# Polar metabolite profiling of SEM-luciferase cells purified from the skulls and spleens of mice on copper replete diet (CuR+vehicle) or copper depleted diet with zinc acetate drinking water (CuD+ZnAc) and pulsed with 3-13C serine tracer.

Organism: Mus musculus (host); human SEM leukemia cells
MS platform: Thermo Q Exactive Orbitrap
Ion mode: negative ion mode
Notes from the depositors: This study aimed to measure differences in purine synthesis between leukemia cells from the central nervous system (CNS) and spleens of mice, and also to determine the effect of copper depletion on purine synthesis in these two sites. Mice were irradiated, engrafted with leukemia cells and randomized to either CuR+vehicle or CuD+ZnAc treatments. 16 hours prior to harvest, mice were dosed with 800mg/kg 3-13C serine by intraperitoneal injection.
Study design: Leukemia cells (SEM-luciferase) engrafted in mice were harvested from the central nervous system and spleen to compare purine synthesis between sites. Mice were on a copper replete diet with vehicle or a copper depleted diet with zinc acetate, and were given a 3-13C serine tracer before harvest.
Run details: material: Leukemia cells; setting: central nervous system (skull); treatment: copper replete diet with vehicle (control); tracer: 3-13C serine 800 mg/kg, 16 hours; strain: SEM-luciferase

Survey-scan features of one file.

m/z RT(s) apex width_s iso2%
94.981 19 8.3e6 5 -
135.946 27 4.9e6 9 -
135.946 52 6.1e6 29 -
135.946 89 7.0e6 25 -
885.557 101 9.8e6 14 19
138.020 106 6.0e6 8 -
135.946 107 6.2e6 17 -
283.265 108 2.7e7 16 2
255.234 110 3.2e7 18 2
281.250 110 8.1e6 17 -
379.008 111 3.0e8 18 8
293.177 111 2.5e7 16 2
227.202 111 1.2e7 15 -
847.008 111 1.1e7 15 22
309.172 111 9.6e6 15 -
538.156 111 9.3e6 18 6
138.020 111 7.8e6 13 -
332.007 111 5.4e6 17 -
454.970 111 5.0e6 23 -
368.072 111 4.9e6 16 -
422.998 113 3.8e8 19 7
226.019 113 1.1e8 22 4
333.015 113 2.6e7 19 18
242.014 113 2.2e7 18 4
306.986 113 1.9e7 19 10
350.977 113 1.7e7 21 9
153.997 115 6.8e7 25 -
374.247 116 9.4e6 19 -
547.965 117 1.3e7 11 42
157.124 119 9.1e6 20 -
205.160 121 9.5e6 28 -
143.108 123 1.0e7 14 -
135.946 123 6.5e6 7 -
242.177 124 1.6e7 11 -
129.093 128 5.5e6 11 -
135.946 129 6.9e6 15 -
120.999 132 7.0e6 3 -
422.117 133 1.8e7 7 -
115.077 133 1.2e7 5 -
169.992 134 2.6e7 7 -
155.986 136 4.2e7 10 33
199.976 136 1.3e7 10 33
161.036 136 1.3e7 10 -
257.982 136 1.0e7 3 -
106.041 136 8.3e6 5 -
135.057 136 8.3e6 9 5
141.983 136 7.6e6 9 33
394.967 136 6.7e6 3 -
112.986 138 1.6e7 3 -
147.020 140 7.4e6 13 -
112.986 141 1.7e7 7 -
194.012 146 6.0e6 49 -
646.990 147 1.0e7 33 16
170.002 150 2.6e7 13 33
178.993 152 2.5e8 45 4
94.981 152 1.6e7 102 -
106.041 152 5.4e6 5 -
190.055 152 5.1e6 15 7
148.995 153 9.5e7 45 -
222.983 153 7.8e7 38 -
446.973 153 7.6e7 32 -
193.008 153 7.1e7 47 -
164.990 153 4.5e7 45 -
150.002 153 1.5e7 44 -
120.999 153 1.2e7 14 -
147.020 153 1.1e7 23 -
136.995 153 7.7e6 46 -
220.019 153 6.2e6 45 -
122.007 153 6.2e6 26 -
138.986 154 6.0e6 7 -
121.030 155 7.0e6 7 -
110.991 155 5.9e6 7 -
121.000 157 1.2e7 5 -
149.998 157 7.1e6 45 -
448.967 157 5.9e6 32 -
121.030 159 8.5e6 9 -
161.990 159 7.6e6 42 -
366.971 159 6.7e6 13 -
122.007 159 6.2e6 17 -
126.969 159 5.5e6 6 -
107.992 160 6.7e6 11 -
120.999 163 1.2e7 18 -
136.004 163 7.7e6 6 -
107.992 164 1.4e7 5 -
152.989 165 9.3e7 6 -
458.911 169 3.8e7 22 18
152.989 170 1.5e8 5 -
142.963 171 3.4e7 9 -
136.004 171 1.5e7 8 -
382.949 172 1.8e7 21 -
289.954 172 1.2e7 19 -
381.971 172 6.0e6 15 -
426.939 173 4.7e8 17 12
184.962 173 1.9e8 22 8
154.964 173 1.1e8 19 8
228.952 173 7.0e7 19 10
126.969 173 4.1e7 22 -
292.965 173 3.4e7 22 13
365.976 173 2.8e7 16 -
123.009 173 2.4e7 15 -
338.959 173 2.4e7 19 14
170.959 173 1.7e7 17 9
114.968 173 1.4e7 21 -
274.985 173 1.2e7 16 -
153.007 173 9.5e6 17 -
82.996 173 9.2e6 9 -
291.958 173 7.4e6 23 -
212.965 173 6.2e6 14 -
378.990 173 5.0e6 15 -
107.992 175 2.8e7 41 5
124.994 175 2.1e7 15 -
200.957 175 5.7e6 18 -
410.962 176 2.7e7 14 11
135.987 176 1.0e7 84 -
123.987 176 5.0e6 39 -
167.989 176 4.9e6 14 -
122.991 177 6.7e7 11 -
319.970 177 1.5e7 16 -
229.960 178 1.3e7 46 -
822.916 179 1.5e7 22 -
153.993 179 1.3e7 21 -
155.977 179 8.0e6 40 -
257.996 181 1.8e7 13 -
123.999 181 5.3e6 11 -
823.918 183 5.4e6 15 -
122.991 184 7.9e7 9 -
168.984 184 3.4e7 104 -
218.104 184 7.7e6 22 -
164.018 184 6.8e6 46 -
139.990 185 3.5e7 11 -
87.885 186 7.7e6 9 -
124.994 187 1.9e7 47 -
812.925 187 5.9e6 19 -
152.989 188 2.4e8 100 -
110.991 188 1.7e8 25 5
138.020 188 3.1e7 18 -
203.995 188 1.1e7 100 -
138.989 189 5.1e6 15 -
154.985 191 1.2e7 83 -
257.964 192 1.4e7 89 -
151.982 192 9.7e6 24 -
197.978 192 8.8e6 26 -
185.969 192 8.1e6 100 -
352.982 192 6.8e6 39 -
123.995 192 6.5e6 34 -
520.965 192 5.8e6 17 -
226.010 192 4.9e6 17 -
169.992 193 2.4e8 102 -
273.977 193 8.2e7 101 -
201.002 193 8.9e6 94 -
139.986 193 5.5e6 96 -
139.990 194 3.7e7 9 -
198.991 194 1.8e7 102 -
204.979 194 1.2e7 95 -
232.994 194 6.2e6 37 -
228.997 194 5.6e6 50 -
257.960 194 5.0e6 30 -
138.020 195 3.7e7 18 -
213.992 195 2.1e7 96 -
257.871 195 7.1e6 32 -
170.996 196 1.7e7 95 -
257.982 197 4.0e9 103 11
197.987 197 2.3e8 105 -
303.975 197 7.5e7 101 -
232.974 197 5.0e7 100 -
139.990 197 3.8e7 8 -
200.018 197 3.4e7 100 -
227.005 197 2.4e7 102 -
172.023 197 1.5e7 93 -
153.993 197 1.2e7 15 -
301.012 197 1.1e7 99 -
129.020 197 8.5e6 13 -
205.975 197 5.1e6 11 -
275.980 199 9.0e7 103 -
234.986 199 5.7e6 34 -
245.982 200 2.3e7 102 -
214.988 200 5.4e6 65 -
110.991 201 1.3e8 26 -
87.885 202 1.4e7 16 -
154.997 202 5.5e6 23 -
225.998 202 5.3e6 89 -
351.980 203 4.9e7 101 -
261.982 204 3.2e7 97 -
212.985 204 8.1e6 92 -
233.982 206 3.9e7 101 -
258.091 206 6.5e6 31 -
206.991 208 5.6e6 69 -
260.988 209 4.2e7 101 -
216.979 209 1.6e7 100 -
138.989 210 5.8e6 6 -
229.987 211 2.5e8 102 -
258.001 211 1.1e7 101 -
151.982 211 1.0e7 79 -
215.995 211 9.5e6 60 -
275.973 211 7.5e6 101 -
260.981 212 4.9e7 103 -
139.990 212 3.7e7 13 -
352.972 212 3.3e7 94 -
257.997 212 2.6e7 16 -
199.010 212 2.4e7 101 -
